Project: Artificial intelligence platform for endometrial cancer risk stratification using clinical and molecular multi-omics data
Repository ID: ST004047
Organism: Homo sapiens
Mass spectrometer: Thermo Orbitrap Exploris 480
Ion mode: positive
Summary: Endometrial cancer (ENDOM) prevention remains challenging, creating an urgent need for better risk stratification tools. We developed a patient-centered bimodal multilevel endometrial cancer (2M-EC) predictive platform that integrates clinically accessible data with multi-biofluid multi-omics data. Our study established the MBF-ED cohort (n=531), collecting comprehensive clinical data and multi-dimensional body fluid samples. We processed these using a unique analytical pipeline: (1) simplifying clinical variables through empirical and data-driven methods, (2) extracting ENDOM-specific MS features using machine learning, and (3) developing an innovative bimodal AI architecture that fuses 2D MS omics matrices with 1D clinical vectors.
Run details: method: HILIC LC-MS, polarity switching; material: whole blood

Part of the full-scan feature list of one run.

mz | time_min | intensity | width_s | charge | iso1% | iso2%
730.655 | 6.01 | 4.8e5 | 4 | - | - | -
896.096 | 6.01 | 4.8e5 | 5 | - | - | -
624.750 | 6.02 | 4.8e6 | 21 | 1 | 15 | 67
428.796 | 6.02 | 3.9e6 | 24 | - | - | -
874.627 | 6.02 | 1.9e6 | 7 | 1 | 74 | 52
1042.559 | 6.02 | 1.9e6 | 7 | 1 | 46 | 66
756.683 | 6.02 | 1.6e6 | 11 | - | - | -
923.617 | 6.02 | 1.6e6 | 7 | - | - | -
1040.562 | 6.02 | 1.5e6 | 6 | 1 | 64 | -
906.647 | 6.02 | 1.4e6 | 8 | - | - | -
862.637 | 6.02 | 1.4e6 | 11 | - | - | -
612.715 | 6.02 | 1.3e6 | 22 | - | - | -
953.637 | 6.02 | 1.3e6 | 7 | - | - | -
698.641 | 6.02 | 1.2e6 | 5 | - | - | -
728.661 | 6.02 | 1.2e6 | 7 | - | - | -
796.617 | 6.02 | 1.1e6 | 5 | - | - | -
895.591 | 6.02 | 1.0e6 | 6 | 1 | 69 | -
679.672 | 6.02 | 9.5e5 | 8 | - | - | -
1022.591 | 6.02 | 9.4e5 | 7 | - | - | -
274.853 | 6.02 | 9.4e5 | 22 | - | - | -
960.617 | 6.02 | 8.8e5 | 9 | - | - | -
992.573 | 6.02 | 8.3e5 | 3 | 1 | 80 | 83
847.604 | 6.02 | 8.2e5 | 3 | - | - | -
628.747 | 6.02 | 7.7e5 | 20 | - | - | -
1021.593 | 6.02 | 7.5e5 | 12 | - | - | -
925.114 | 6.02 | 7.3e5 | 2 | 2 | 137 | -
914.562 | 6.02 | 6.5e5 | 6 | - | - | -
728.163 | 6.02 | 6.4e5 | 5 | - | - | -
749.628 | 6.02 | 6.2e5 | 7 | - | - | -
628.686 | 6.02 | 6.0e5 | 5 | - | - | -
963.551 | 6.02 | 5.8e5 | 3 | - | - | -
291.887 | 6.02 | 5.5e5 | 9 | - | - | -
180.877 | 6.02 | 5.4e5 | 21 | - | - | -
1121.566 | 6.02 | 5.3e5 | 4 | - | - | -
864.635 | 6.02 | 5.0e5 | 6 | - | - | -
763.667 | 6.02 | 4.6e5 | 6 | - | - | -
570.782 | 6.04 | 6.2e6 | 18 | - | - | -
526.773 | 6.04 | 5.1e6 | 23 | 1 | 9 | 53
722.726 | 6.04 | 3.9e6 | 9 | 1 | 19 | -
902.649 | 6.04 | 3.9e6 | 9 | 1 | 50 | 99
1000.626 | 6.04 | 3.2e6 | 11 | 1 | 52 | -
765.739 | 6.04 | 2.9e6 | 15 | - | - | -
834.694 | 6.04 | 2.7e6 | 7 | - | - | -
1098.603 | 6.04 | 2.6e6 | 7 | 1 | 37 | -
586.812 | 6.04 | 2.4e6 | 17 | - | - | -
808.670 | 6.04 | 2.0e6 | 11 | - | - | -
785.705 | 6.04 | 2.0e6 | 7 | - | - | -
883.682 | 6.04 | 1.9e6 | 7 | - | - | -
825.639 | 6.04 | 1.9e6 | 5 | 1 | 54 | 57
855.659 | 6.04 | 1.8e6 | 7 | 1 | 58 | -
736.717 | 6.04 | 1.8e6 | 9 | - | - | -
757.681 | 6.04 | 1.7e6 | 5 | 1 | 47 | -
865.714 | 6.04 | 1.6e6 | 13 | - | - | -
853.662 | 6.04 | 1.5e6 | 5 | - | - | -
973.605 | 6.04 | 1.5e6 | 9 | 1 | 63 | -
755.684 | 6.04 | 1.5e6 | 5 | - | - | -
710.693 | 6.04 | 1.3e6 | 9 | - | - | -
905.648 | 6.04 | 1.3e6 | 9 | - | - | -
669.762 | 6.04 | 1.3e6 | 16 | - | - | -
952.638 | 6.04 | 1.3e6 | 7 | - | - | -
820.703 | 6.04 | 1.2e6 | 9 | - | - | -
824.640 | 6.04 | 1.2e6 | 6 | - | - | -
220.902 | 6.04 | 1.1e6 | 12 | - | - | -
972.605 | 6.04 | 1.0e6 | 9 | - | - | -
1140.535 | 6.04 | 9.9e5 | 9 | - | - | -
687.727 | 6.04 | 9.6e5 | 7 | 1 | 54 | -
236.921 | 6.04 | 9.6e5 | 16 | - | - | -
726.724 | 6.04 | 9.6e5 | 9 | - | - | -
951.639 | 6.04 | 9.3e5 | 9 | - | - | -
1138.539 | 6.04 | 8.2e5 | 18 | - | - | -
530.769 | 6.04 | 8.1e5 | 23 | - | - | -
876.125 | 6.04 | 7.9e5 | 6 | 2 | 126 | -
787.203 | 6.04 | 7.3e5 | 5 | - | - | -
757.185 | 6.04 | 7.1e5 | 4 | - | - | -
1058.595 | 6.04 | 7.0e5 | 20 | - | - | -
74.085 | 6.04 | 6.7e5 | 9 | - | - | -
1056.592 | 6.04 | 6.7e5 | 9 | - | - | -
416.761 | 6.04 | 6.3e5 | 17 | - | - | -
150.919 | 6.04 | 5.3e5 | 11 | - | - | -
756.186 | 6.04 | 4.8e5 | 5 | - | - | -
96.928 | 6.05 | 6.0e6 | 12 | - | - | -
960.691 | 6.05 | 5.7e6 | 8 | - | - | -
1002.625 | 6.05 | 3.8e6 | 9 | 1 | 34 | 40
1100.601 | 6.05 | 3.0e6 | 8 | 1 | 27 | -
920.681 | 6.05 | 1.5e6 | 8 | - | - | -
572.782 | 6.05 | 1.3e6 | 19 | - | - | -
474.803 | 6.05 | 1.1e6 | 19 | - | - | -
822.702 | 6.05 | 9.1e5 | 7 | - | - | -
873.630 | 6.05 | 8.9e5 | 13 | - | - | -
1050.613 | 6.05 | 8.6e5 | 7 | - | - | -
1072.579 | 6.05 | 7.4e5 | 5 | - | - | -
971.608 | 6.05 | 7.1e5 | 15 | - | - | -
270.064 | 6.05 | 7.0e5 | 4 | - | - | -
1018.656 | 6.05 | 6.3e5 | 6 | - | - | -
834.196 | 6.05 | 5.3e5 | 10 | - | - | -
1070.582 | 6.05 | 4.9e5 | 7 | - | - | -
981.658 | 6.06 | 1.4e6 | 7 | 1 | 63 | 35
836.693 | 6.06 | 1.0e6 | 7 | - | - | -
376.826 | 6.06 | 9.7e5 | 12 | - | - | -
288.075 | 6.06 | 8.0e5 | 5 | - | - | -
806.173 | 6.06 | 7.7e5 | 5 | - | - | -
885.679 | 6.06 | 7.6e5 | 13 | - | - | -
933.671 | 6.07 | 1.9e6 | 7 | 1 | 31 | -
388.861 | 6.07 | 1.5e6 | 18 | - | - | -
1129.625 | 6.07 | 1.1e6 | 6 | - | - | -
612.809 | 6.07 | 9.0e5 | 7 | - | - | -
947.183 | 6.07 | 8.1e5 | 7 | - | - | -
403.854 | 6.07 | 8.0e5 | 7 | - | - | -
819.185 | 6.07 | 7.7e5 | 5 | - | - | -
897.195 | 6.07 | 6.6e5 | 5 | - | - | -
584.814 | 6.08 | 4.9e6 | 16 | 1 | 9 | -
695.787 | 6.08 | 4.3e6 | 7 | - | - | -
597.810 | 6.08 | 3.8e6 | 7 | - | - | -
793.764 | 6.08 | 3.5e6 | 7 | 1 | 23 | 76
336.890 | 6.08 | 3.1e6 | 15 | - | - | -
670.758 | 6.08 | 3.0e6 | 11 | - | - | -
459.897 | 6.08 | 3.0e6 | 7 | - | - | -
499.833 | 6.08 | 2.9e6 | 7 | - | - | -
1058.668 | 6.08 | 2.9e6 | 7 | 1 | 37 | 94
697.786 | 6.08 | 2.6e6 | 7 | - | - | -
920.756 | 6.08 | 2.6e6 | 7 | 1 | 37 | 91
401.856 | 6.08 | 2.5e6 | 7 | - | - | -
319.910 | 6.08 | 2.3e6 | 7 | - | - | -
891.741 | 6.08 | 2.2e6 | 5 | 1 | 36 | 98
989.717 | 6.08 | 2.1e6 | 5 | 1 | 36 | 89
753.828 | 6.08 | 2.0e6 | 5 | - | - | -
737.718 | 6.08 | 1.9e6 | 9 | - | - | -
221.933 | 6.08 | 1.6e6 | 7 | - | - | -
1156.645 | 6.08 | 1.6e6 | 7 | - | - | -
599.809 | 6.08 | 1.6e6 | 7 | - | - | -
931.674 | 6.08 | 1.5e6 | 7 | - | - | -
786.704 | 6.08 | 1.5e6 | 7 | 1 | 35 | -
1029.653 | 6.08 | 1.3e6 | 6 | 1 | 54 | -
1018.735 | 6.08 | 1.3e6 | 7 | - | - | -
755.827 | 6.08 | 1.3e6 | 5 | - | - | -
801.217 | 6.08 | 1.3e6 | 5 | - | - | -
851.805 | 6.08 | 1.2e6 | 6 | 1 | 40 | 82
882.682 | 6.08 | 1.2e6 | 6 | - | - | -
588.811 | 6.08 | 1.2e6 | 7 | - | - | -
1087.695 | 6.08 | 1.2e6 | 4 | - | - | -
898.194 | 6.08 | 1.1e6 | 5 | - | - | -
571.785 | 6.08 | 1.1e6 | 9 | - | - | -
318.878 | 6.08 | 1.0e6 | 15 | - | - | -
686.875 | 6.08 | 1.0e6 | 7 | - | - | -
911.704 | 6.08 | 1.0e6 | 5 | - | - | -
140.936 | 6.08 | 9.9e5 | 13 | - | - | -
820.184 | 6.08 | 9.8e5 | 7 | 1 | 81 | -
728.800 | 6.08 | 9.2e5 | 13 | - | - | -
752.228 | 6.08 | 9.2e5 | 8 | - | - | -
780.251 | 6.08 | 8.9e5 | 7 | 1 | 50 | -
855.162 | 6.08 | 8.9e5 | 7 | - | - | -
878.227 | 6.08 | 8.8e5 | 4 | - | - | -
434.867 | 6.08 | 8.7e5 | 5 | - | - | -
1160.642 | 6.08 | 8.4e5 | 5 | - | - | -
1127.629 | 6.08 | 8.2e5 | 7 | - | - | -
517.862 | 6.08 | 8.0e5 | 7 | - | - | -
927.216 | 6.08 | 8.0e5 | 4 | 1 | 82 | -
828.239 | 6.08 | 7.8e5 | 3 | 1 | 70 | -
723.207 | 6.08 | 7.6e5 | 4 | - | - | -
1118.713 | 6.08 | 7.4e5 | 8 | - | - | -
751.229 | 6.08 | 7.3e5 | 7 | - | - | -
512.875 | 6.08 | 7.2e5 | 12 | - | - | -
561.871 | 6.08 | 7.0e5 | 8 | - | - | -
848.207 | 6.08 | 6.9e5 | 3 | - | - | -
813.728 | 6.08 | 6.9e5 | 11 | - | - | -
968.147 | 6.08 | 6.8e5 | 7 | - | - | -
686.728 | 6.08 | 6.8e5 | 9 | - | - | -
699.783 | 6.08 | 6.4e5 | 8 | - | - | -
993.712 | 6.08 | 6.2e5 | 7 | - | - | -
321.908 | 6.08 | 6.1e5 | 7 | - | - | -
841.146 | 6.08 | 6.0e5 | 4 | - | - | -
514.833 | 6.08 | 5.7e5 | 8 | - | - | -
588.900 | 6.08 | 5.3e5 | 5 | - | - | -
987.117 | 6.08 | 5.2e5 | 5 | - | - | -
890.138 | 6.08 | 5.1e5 | 5 | - | - | -
610.851 | 6.08 | 5.1e5 | 9 | - | - | -
765.240 | 6.08 | 4.9e5 | 7 | - | - | -
922.677 | 6.08 | 4.6e5 | 8 | - | - | -
486.837 | 6.09 | 6.1e6 | 17 | 1 | 16 | 54
724.802 | 6.09 | 5.2e6 | 8 | 1 | 27 | 68
962.690 | 6.09 | 5.1e6 | 7 | 1 | 19 | 47
822.779 | 6.09 | 4.7e6 | 7 | 1 | 25 | 55
363.986 | 6.09 | 4.5e6 | 6 | 1 | 16 | 17
630.823 | 6.09 | 4.3e6 | 7 | 1 | 15 | 14
532.845 | 6.09 | 3.4e6 | 9 | 1 | 11 | -
194.905 | 6.09 | 3.0e6 | 21 | - | - | -
292.882 | 6.09 | 2.9e6 | 20 | - | - | -
833.698 | 6.09 | 2.9e6 | 8 | - | - | -
835.695 | 6.09 | 2.7e6 | 9 | - | - | -
724.725 | 6.09 | 2.6e6 | 11 | - | - | -
238.914 | 6.09 | 2.3e6 | 15 | - | - | -
961.693 | 6.09 | 2.3e6 | 7 | - | - | -
932.672 | 6.09 | 1.7e6 | 7 | - | - | -
918.680 | 6.09 | 1.6e6 | 10 | - | - | -
569.786 | 6.09 | 1.5e6 | 17 | - | - | -
1031.649 | 6.09 | 1.5e6 | 6 | 1 | 53 | 48
1062.665 | 6.09 | 1.5e6 | 8 | - | - | -
659.849 | 6.09 | 1.4e6 | 7 | - | - | -
1102.596 | 6.09 | 1.4e6 | 9 | - | - | -
800.217 | 6.09 | 1.4e6 | 4 | - | - | -
